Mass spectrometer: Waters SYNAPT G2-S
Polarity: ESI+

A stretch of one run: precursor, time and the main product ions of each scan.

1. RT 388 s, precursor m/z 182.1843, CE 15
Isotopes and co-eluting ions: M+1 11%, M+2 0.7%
{[83.080, 6];[100.104, 10];[110.074, 9];[110.892, 33];[129.035, 11];[137.095, 6];[140.045, 14];[182.184, 100]}

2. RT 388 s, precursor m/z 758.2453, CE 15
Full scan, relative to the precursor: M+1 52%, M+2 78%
{[73.039, 8];[147.059, 13];[207.025, 10];[221.081, 22];[281.049, 100];[282.043, 10];[282.049, 21];[283.046, 20];[326.967, 10];[327.973, 7];[341.019, 44];[342.020, 12];[343.020, 7];[355.069, 8];[415.038, 14];[429.092, 21];[430.097, 7];[431.090, 7];[503.122, 9];[504.119, 8];[505.111, 7];[758.245, 27]}

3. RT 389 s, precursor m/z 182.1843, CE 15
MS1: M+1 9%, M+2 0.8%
{[98.967, 65];[100.102, 15];[101.107, 20];[106.030, 26];[125.027, 16];[138.123, 17];[182.186, 100]}

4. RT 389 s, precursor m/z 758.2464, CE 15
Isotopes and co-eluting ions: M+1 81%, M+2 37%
{[73.039, 13];[147.057, 10];[147.063, 7];[207.028, 20];[208.024, 7];[221.080, 13];[266.997, 7];[281.048, 100];[282.048, 24];[326.963, 12];[326.973, 8];[341.017, 44];[342.014, 8];[342.021, 9];[355.070, 16];[415.042, 7];[429.088, 8];[429.101, 7];[430.095, 7];[503.116, 15];[505.109, 7];[758.245, 27]}

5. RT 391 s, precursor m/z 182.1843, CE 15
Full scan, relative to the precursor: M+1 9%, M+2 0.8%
{[83.078, 10];[100.103, 41];[153.106, 10];[182.185, 100]}

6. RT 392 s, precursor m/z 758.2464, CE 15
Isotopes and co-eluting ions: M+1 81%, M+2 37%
{[73.040, 11];[147.060, 20];[207.030, 16];[209.030, 6];[221.079, 31];[222.081, 9];[228.802, 6];[281.049, 100];[282.051, 34];[283.045, 16];[338.856, 7];[341.018, 76];[342.016, 21];[355.066, 13];[355.074, 12];[415.039, 7];[416.042, 9];[429.089, 11];[429.101, 7];[430.097, 32];[503.117, 19];[758.241, 22]}

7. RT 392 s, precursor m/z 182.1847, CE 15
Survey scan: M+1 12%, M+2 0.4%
{[84.989, 13];[98.968, 30];[110.066, 12];[122.148, 12];[133.004, 15];[165.098, 12];[182.183, 100];[182.188, 17]}

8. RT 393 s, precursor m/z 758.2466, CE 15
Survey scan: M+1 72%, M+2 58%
{[147.059, 31];[149.036, 11];[149.042, 8];[207.029, 17];[221.079, 21];[222.082, 14];[281.050, 100];[282.049, 45];[283.049, 13];[326.965, 10];[341.017, 51];[342.018, 17];[343.014, 14];[355.070, 18];[356.072, 9];[415.039, 10];[416.040, 14];[429.098, 15];[430.096, 9];[503.114, 12];[504.117, 10];[758.246, 36]}

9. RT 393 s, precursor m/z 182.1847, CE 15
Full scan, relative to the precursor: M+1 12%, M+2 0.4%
{[83.078, 28];[100.104, 31];[110.013, 19];[137.100, 10];[182.184, 100]}

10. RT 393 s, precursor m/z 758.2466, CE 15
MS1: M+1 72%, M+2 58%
{[147.060, 24];[148.063, 5];[207.028, 8];[221.080, 23];[222.081, 11];[266.996, 5];[281.049, 100];[282.052, 24];[326.966, 9];[341.017, 44];[342.016, 16];[343.017, 10];[355.067, 10];[355.074, 15];[356.080, 5];[415.040, 8];[416.038, 5];[429.095, 13];[430.097, 12];[503.117, 19];[504.113, 5];[758.243, 24]}

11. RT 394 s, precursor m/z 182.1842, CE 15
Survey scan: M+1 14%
{[96.074, 8];[100.106, 12];[101.118, 16];[155.061, 8];[182.181, 100]}

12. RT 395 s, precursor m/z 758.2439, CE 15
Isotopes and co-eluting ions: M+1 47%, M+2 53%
{[73.040, 7];[147.059, 30];[207.027, 29];[221.079, 26];[222.078, 7];[266.993, 7];[267.001, 11];[281.049, 100];[282.048, 24];[283.047, 15];[326.966, 26];[327.970, 6];[341.018, 50];[342.020, 16];[355.071, 21];[363.356, 13];[415.045, 8];[429.097, 18];[431.095, 14];[503.117, 14];[505.113, 6];[758.248, 35]}

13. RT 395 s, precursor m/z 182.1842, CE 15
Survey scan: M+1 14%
{[80.042, 28];[81.038, 48];[102.961, 27];[137.097, 28];[138.056, 20];[182.184, 100]}

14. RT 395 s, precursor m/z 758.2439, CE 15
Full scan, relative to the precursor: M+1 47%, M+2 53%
{[73.039, 11];[147.058, 28];[207.028, 15];[221.080, 22];[222.077, 6];[266.996, 7];[281.049, 100];[282.049, 45];[283.045, 11];[326.961, 9];[327.967, 10];[341.019, 48];[342.018, 7];[355.073, 23];[415.044, 14];[416.041, 11];[429.091, 36];[431.091, 6];[503.114, 12];[504.110, 8];[505.122, 6];[758.248, 23]}

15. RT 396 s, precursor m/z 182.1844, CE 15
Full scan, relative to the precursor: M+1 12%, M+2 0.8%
{[68.041, 12];[83.077, 29];[100.102, 67];[152.055, 12];[182.184, 100]}

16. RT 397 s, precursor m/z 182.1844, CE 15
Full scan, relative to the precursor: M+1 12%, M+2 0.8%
{[83.080, 7];[100.106, 10];[138.103, 6];[165.095, 9];[165.138, 4];[182.186, 100]}

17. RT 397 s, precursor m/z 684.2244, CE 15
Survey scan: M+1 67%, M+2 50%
{[73.039, 11];[147.059, 24];[207.029, 51];[221.078, 32];[266.997, 48];[267.996, 21];[281.046, 22];[282.049, 11];[331.234, 14];[341.019, 100];[342.017, 22];[343.012, 28];[355.070, 43];[400.988, 12];[429.092, 39];[430.093, 23];[430.104, 30];[431.086, 14];[431.094, 11];[432.097, 14];[684.215, 34];[684.229, 9]}

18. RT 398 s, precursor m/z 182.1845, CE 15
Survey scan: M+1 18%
{[83.078, 14];[95.052, 18];[100.105, 7];[139.057, 6];[153.107, 10];[166.116, 13];[182.183, 100]}

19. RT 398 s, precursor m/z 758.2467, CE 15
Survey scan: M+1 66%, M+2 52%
{[147.059, 11];[207.026, 12];[208.032, 5];[221.081, 20];[222.078, 7];[225.039, 6];[266.995, 20];[281.048, 100];[282.049, 16];[283.048, 16];[326.964, 18];[341.018, 23];[342.020, 13];[355.063, 9];[355.073, 7];[356.072, 6];[415.043, 19];[429.093, 22];[430.098, 8];[504.118, 6];[505.115, 10];[758.250, 35]}

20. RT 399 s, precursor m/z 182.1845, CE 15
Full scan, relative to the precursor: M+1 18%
{[83.076, 29];[100.104, 61];[116.978, 40];[118.905, 20];[140.061, 33];[152.054, 29];[154.060, 41];[165.094, 44];[165.100, 47];[182.186, 100]}

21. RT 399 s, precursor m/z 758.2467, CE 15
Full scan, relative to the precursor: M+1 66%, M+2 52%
{[73.039, 8];[147.059, 28];[207.028, 36];[221.080, 70];[281.050, 100];[282.049, 26];[283.045, 11];[324.990, 9];[326.965, 20];[327.961, 11];[341.017, 37];[342.020, 16];[343.019, 11];[355.068, 15];[356.070, 10];[415.043, 27];[416.040, 11];[429.093, 26];[430.095, 13];[503.113, 18];[503.123, 15];[758.247, 45]}

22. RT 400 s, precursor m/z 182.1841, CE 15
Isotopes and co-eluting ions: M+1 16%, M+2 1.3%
{[83.076, 30];[123.060, 33];[182.183, 100]}

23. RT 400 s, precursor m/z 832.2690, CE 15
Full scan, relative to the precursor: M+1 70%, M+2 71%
{[73.038, 8];[73.106, 5];[147.058, 13];[149.038, 4];[207.029, 8];[221.080, 33];[222.080, 15];[266.995, 32];[281.008, 7];[281.049, 52];[282.047, 11];[326.967, 9];[341.016, 23];[355.070, 100];[355.944, 5];[356.070, 44];[357.072, 6];[400.982, 6];[416.044, 8];[429.094, 10];[603.368, 4];[832.270, 42]}

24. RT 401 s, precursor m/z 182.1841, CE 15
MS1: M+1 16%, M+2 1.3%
{[98.968, 27];[100.106, 8];[101.944, 6];[165.097, 7];[182.186, 100]}

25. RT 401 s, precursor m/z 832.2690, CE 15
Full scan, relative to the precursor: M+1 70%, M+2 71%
{[73.040, 8];[147.057, 19];[207.027, 10];[221.080, 58];[222.082, 8];[223.078, 8];[266.993, 18];[266.999, 30];[268.000, 9];[281.048, 90];[282.047, 18];[283.048, 9];[341.019, 18];[355.071, 100];[356.072, 46];[357.067, 21];[357.080, 11];[415.040, 7];[429.093, 15];[503.117, 10];[768.769, 8];[832.266, 48]}

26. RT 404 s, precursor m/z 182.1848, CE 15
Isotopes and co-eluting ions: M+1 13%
{[70.058, 13];[79.045, 8];[100.108, 23];[101.107, 12];[109.071, 9];[182.183, 100]}

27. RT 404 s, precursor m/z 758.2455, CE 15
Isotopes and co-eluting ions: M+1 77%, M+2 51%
{[147.058, 18];[207.028, 13];[221.082, 16];[281.049, 100];[282.052, 40];[283.050, 13];[299.062, 7];[327.966, 10];[341.019, 38];[342.016, 11];[343.016, 18];[355.070, 19];[356.070, 9];[415.040, 15];[417.041, 6];[429.093, 16];[430.096, 13];[475.021, 6];[503.117, 15];[504.111, 7];[505.113, 7];[758.247, 35]}

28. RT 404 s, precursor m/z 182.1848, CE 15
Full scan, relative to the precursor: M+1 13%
{[83.077, 36];[100.107, 13];[111.086, 17];[118.056, 12];[123.075, 14];[124.107, 24];[153.106, 23];[182.183, 100]}

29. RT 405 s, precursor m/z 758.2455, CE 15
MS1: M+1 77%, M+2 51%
{[73.040, 7];[147.058, 14];[207.029, 14];[221.080, 29];[266.996, 17];[281.048, 100];[282.044, 7];[282.052, 17];[283.047, 7];[326.964, 12];[341.018, 50];[342.018, 17];[343.016, 10];[355.064, 8];[357.068, 9];[415.038, 18];[429.096, 16];[430.094, 9];[503.116, 23];[504.123, 7];[505.114, 7];[758.242, 38]}

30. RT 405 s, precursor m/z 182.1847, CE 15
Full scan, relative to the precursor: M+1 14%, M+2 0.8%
{[83.077, 18];[100.631, 8];[138.061, 38];[182.184, 100]}

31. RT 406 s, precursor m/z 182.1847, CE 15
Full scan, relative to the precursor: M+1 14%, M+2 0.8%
{[83.078, 31];[102.049, 49];[128.046, 21];[137.099, 34];[165.094, 18];[166.034, 28];[182.184, 100]}

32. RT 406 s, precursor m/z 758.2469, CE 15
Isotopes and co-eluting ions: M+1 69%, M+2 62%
{[147.059, 12];[207.027, 11];[221.082, 18];[266.997, 15];[281.049, 100];[282.048, 41];[283.047, 12];[324.983, 9];[324.991, 7];[326.962, 15];[341.019, 63];[343.013, 7];[355.072, 20];[356.071, 10];[400.987, 8];[415.036, 15];[429.093, 10];[431.094, 8];[503.121, 19];[706.924, 11];[758.236, 14];[758.254, 25]}

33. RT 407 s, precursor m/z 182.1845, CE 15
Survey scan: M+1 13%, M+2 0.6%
{[84.073, 14];[100.104, 7];[127.081, 9];[133.078, 8];[151.082, 13];[165.106, 10];[182.185, 100]}

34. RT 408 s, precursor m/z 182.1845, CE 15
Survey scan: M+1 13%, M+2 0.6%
{[95.053, 13];[100.105, 10];[107.070, 9];[137.075, 8];[150.073, 8];[156.072, 14];[164.038, 14];[182.182, 100]}

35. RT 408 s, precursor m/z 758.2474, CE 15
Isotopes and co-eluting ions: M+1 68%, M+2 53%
{[147.059, 30];[207.027, 21];[207.035, 7];[221.080, 25];[266.997, 16];[281.049, 100];[282.046, 9];[282.051, 24];[283.045, 21];[326.968, 13];[327.966, 6];[341.020, 47];[342.018, 13];[355.060, 5];[355.071, 25];[356.076, 8];[415.042, 21];[429.093, 13];[430.096, 13];[504.120, 6];[505.112, 10];[758.241, 43]}

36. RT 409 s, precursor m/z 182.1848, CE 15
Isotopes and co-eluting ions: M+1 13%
{[77.892, 6];[83.078, 12];[100.105, 9];[125.018, 9];[165.098, 7];[182.185, 100]}

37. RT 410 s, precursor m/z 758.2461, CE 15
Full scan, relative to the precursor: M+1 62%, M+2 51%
{[73.039, 6];[147.058, 27];[207.027, 19];[221.079, 30];[266.996, 9];[281.048, 100];[282.048, 27];[283.045, 16];[284.050, 7];[326.964, 23];[341.019, 53];[342.020, 19];[343.016, 9];[355.074, 17];[356.074, 11];[415.041, 11];[429.095, 32];[477.010, 7];[503.113, 13];[504.125, 8];[505.113, 9];[758.245, 40]}

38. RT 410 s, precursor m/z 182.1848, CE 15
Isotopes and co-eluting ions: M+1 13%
{[77.032, 8];[137.100, 30];[182.184, 100]}

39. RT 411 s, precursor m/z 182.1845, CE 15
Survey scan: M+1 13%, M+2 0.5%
{[100.104, 17];[121.068, 22];[154.071, 21];[167.148, 21];[182.181, 21];[182.185, 100]}

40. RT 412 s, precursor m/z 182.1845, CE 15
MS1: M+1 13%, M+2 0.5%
{[78.026, 11];[83.078, 46];[96.061, 14];[182.186, 100]}

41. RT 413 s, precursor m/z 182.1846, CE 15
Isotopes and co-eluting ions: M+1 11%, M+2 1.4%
{[83.077, 54];[102.963, 22];[166.090, 31];[166.129, 46];[182.184, 100]}

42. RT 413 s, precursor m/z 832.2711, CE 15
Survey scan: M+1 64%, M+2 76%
{[73.040, 8];[133.077, 7];[147.059, 28];[207.029, 30];[208.029, 8];[221.081, 56];[266.997, 33];[267.003, 8];[281.047, 99];[282.048, 8];[283.045, 15];[326.966, 13];[341.021, 27];[355.071, 100];[356.069, 20];[356.080, 17];[357.074, 8];[400.986, 11];[415.043, 15];[429.098, 20];[503.122, 8];[832.273, 45]}

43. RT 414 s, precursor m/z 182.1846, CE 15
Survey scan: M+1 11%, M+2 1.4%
{[55.047, 44];[83.078, 37];[124.054, 44];[182.184, 100]}

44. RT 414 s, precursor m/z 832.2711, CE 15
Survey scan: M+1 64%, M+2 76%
{[73.040, 15];[147.059, 10];[207.026, 12];[221.080, 15];[266.993, 18];[268.992, 6];[281.049, 57];[282.053, 14];[283.039, 5];[341.020, 18];[342.021, 12];[355.072, 100];[356.072, 24];[356.081, 9];[356.138, 5];[357.065, 12];[400.987, 14];[415.037, 8];[429.085, 5];[515.063, 5];[832.260, 10];[832.276, 14]}

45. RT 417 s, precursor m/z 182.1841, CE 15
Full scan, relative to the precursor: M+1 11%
{[100.104, 15];[100.950, 13];[101.108, 18];[182.184, 100]}

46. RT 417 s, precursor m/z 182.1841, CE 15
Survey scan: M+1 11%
{[67.033, 17];[93.063, 28];[100.106, 22];[182.182, 100]}

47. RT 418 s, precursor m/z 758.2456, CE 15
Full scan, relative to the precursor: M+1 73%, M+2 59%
{[147.057, 17];[207.027, 29];[221.081, 23];[265.012, 6];[266.995, 6];[281.049, 100];[282.050, 28];[283.043, 13];[324.991, 6];[326.965, 17];[341.018, 35];[342.018, 20];[343.012, 7];[355.072, 19];[356.070, 5];[415.039, 34];[416.036, 11];[429.094, 22];[430.095, 11];[431.093, 6];[503.118, 7];[758.249, 37]}

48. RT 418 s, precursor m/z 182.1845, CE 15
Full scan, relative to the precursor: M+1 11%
{[83.078, 15];[96.075, 29];[100.104, 20];[100.942, 11];[108.063, 18];[123.060, 14];[152.055, 12];[182.186, 100]}

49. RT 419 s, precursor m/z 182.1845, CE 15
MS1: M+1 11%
{[83.076, 21];[97.059, 42];[100.106, 47];[101.099, 36];[156.074, 18];[182.182, 100]}

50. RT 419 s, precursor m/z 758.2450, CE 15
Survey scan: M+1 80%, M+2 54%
{[73.039, 12];[147.058, 23];[207.025, 20];[221.079, 32];[266.996, 9];[281.050, 100];[282.047, 15];[282.056, 10];[283.044, 10];[326.971, 6];[341.018, 45];[342.015, 6];[342.022, 18];[355.070, 12];[356.068, 7];[415.040, 24];[416.035, 10];[429.094, 13];[503.118, 11];[504.120, 14];[505.117, 8];[758.243, 32]}

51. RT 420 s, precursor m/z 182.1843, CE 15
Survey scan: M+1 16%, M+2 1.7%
{[83.077, 38];[90.946, 76];[98.089, 40];[100.105, 100];[106.058, 30];[136.077, 56];[152.056, 56];[182.181, 38]}

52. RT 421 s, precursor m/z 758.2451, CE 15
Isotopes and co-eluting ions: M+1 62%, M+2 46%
{[147.059, 18];[149.039, 6];[207.027, 19];[221.079, 15];[222.080, 8];[265.016, 9];[281.048, 100];[282.048, 19];[283.046, 6];[326.968, 12];[328.964, 6];[341.019, 36];[342.013, 6];[343.018, 9];[355.069, 20];[356.071, 10];[415.041, 17];[416.041, 11];[429.092, 13];[503.111, 13];[505.117, 12];[758.249, 26]}

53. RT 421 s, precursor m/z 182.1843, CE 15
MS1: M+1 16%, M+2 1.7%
{[83.082, 24];[100.106, 54];[126.043, 21];[141.060, 14];[163.115, 14];[182.186, 100]}

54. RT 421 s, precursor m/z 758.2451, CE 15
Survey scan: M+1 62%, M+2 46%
{[147.060, 26];[207.028, 16];[221.076, 10];[221.082, 18];[266.999, 7];[281.048, 100];[282.049, 10];[282.056, 12];[283.049, 16];[326.965, 21];[341.018, 57];[342.018, 14];[355.069, 16];[356.072, 12];[415.043, 18];[416.042, 11];[429.097, 8];[430.095, 10];[503.115, 9];[504.112, 9];[505.119, 7];[758.247, 31]}

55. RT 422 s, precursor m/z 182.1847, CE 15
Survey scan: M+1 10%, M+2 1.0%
{[83.077, 100];[98.076, 27];[100.105, 70];[137.096, 31];[151.913, 27];[165.096, 30];[182.185, 63]}

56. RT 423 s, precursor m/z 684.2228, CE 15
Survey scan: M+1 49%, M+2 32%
{[73.040, 22];[147.058, 9];[207.025, 16];[221.076, 16];[221.082, 11];[223.076, 13];[266.997, 26];[267.994, 12];[268.999, 8];[281.052, 21];[324.989, 18];[341.019, 100];[352.062, 8];[355.069, 50];[357.073, 10];[400.980, 8];[400.990, 8];[429.095, 64];[431.101, 9];[626.038, 9];[641.140, 9];[684.214, 13]}

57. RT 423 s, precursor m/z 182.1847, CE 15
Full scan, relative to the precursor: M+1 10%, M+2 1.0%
{[84.081, 17];[98.965, 13];[100.105, 44];[122.077, 24];[138.057, 24];[168.113, 20];[182.186, 100]}

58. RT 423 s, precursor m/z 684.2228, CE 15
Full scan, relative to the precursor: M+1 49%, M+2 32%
{[73.039, 12];[147.057, 20];[207.029, 18];[221.076, 16];[266.995, 19];[281.050, 22];[283.048, 11];[324.987, 8];[341.017, 100];[342.016, 14];[342.025, 9];[343.013, 11];[355.069, 31];[356.069, 6];[359.027, 5];[400.989, 12];[429.086, 16];[429.095, 49];[430.095, 28];[431.092, 17];[492.829, 9];[684.224, 21]}

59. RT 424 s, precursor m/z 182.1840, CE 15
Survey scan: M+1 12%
{[55.047, 12];[84.072, 17];[96.058, 22];[100.105, 49];[153.107, 9];[182.183, 100]}

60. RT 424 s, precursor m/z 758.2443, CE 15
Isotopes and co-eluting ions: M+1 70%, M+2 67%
{[147.058, 37];[207.026, 6];[221.079, 29];[266.997, 8];[281.049, 100];[282.047, 9];[282.052, 12];[283.045, 12];[295.098, 6];[326.965, 14];[341.009, 7];[341.018, 31];[342.022, 6];[355.072, 20];[415.043, 19];[417.038, 10];[429.093, 14];[475.016, 6];[503.113, 14];[503.121, 7];[505.114, 7];[758.247, 34]}

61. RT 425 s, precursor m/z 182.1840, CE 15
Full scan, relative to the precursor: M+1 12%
{[77.030, 29];[96.036, 24];[100.104, 36];[166.135, 47];[182.184, 100]}

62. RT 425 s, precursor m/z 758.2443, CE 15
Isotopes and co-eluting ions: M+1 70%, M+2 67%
{[73.039, 9];[147.058, 14];[207.028, 15];[221.079, 28];[266.993, 5];[281.049, 100];[282.049, 16];[283.042, 7];[283.051, 7];[326.967, 23];[341.018, 63];[342.022, 13];[343.020, 11];[355.071, 12];[415.043, 16];[416.039, 8];[417.039, 6];[429.097, 14];[503.117, 22];[504.115, 13];[698.602, 5];[758.245, 33]}

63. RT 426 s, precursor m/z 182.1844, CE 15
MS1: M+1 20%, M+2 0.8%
{[83.077, 42];[100.102, 7];[100.109, 6];[122.066, 13];[155.114, 12];[182.185, 100]}
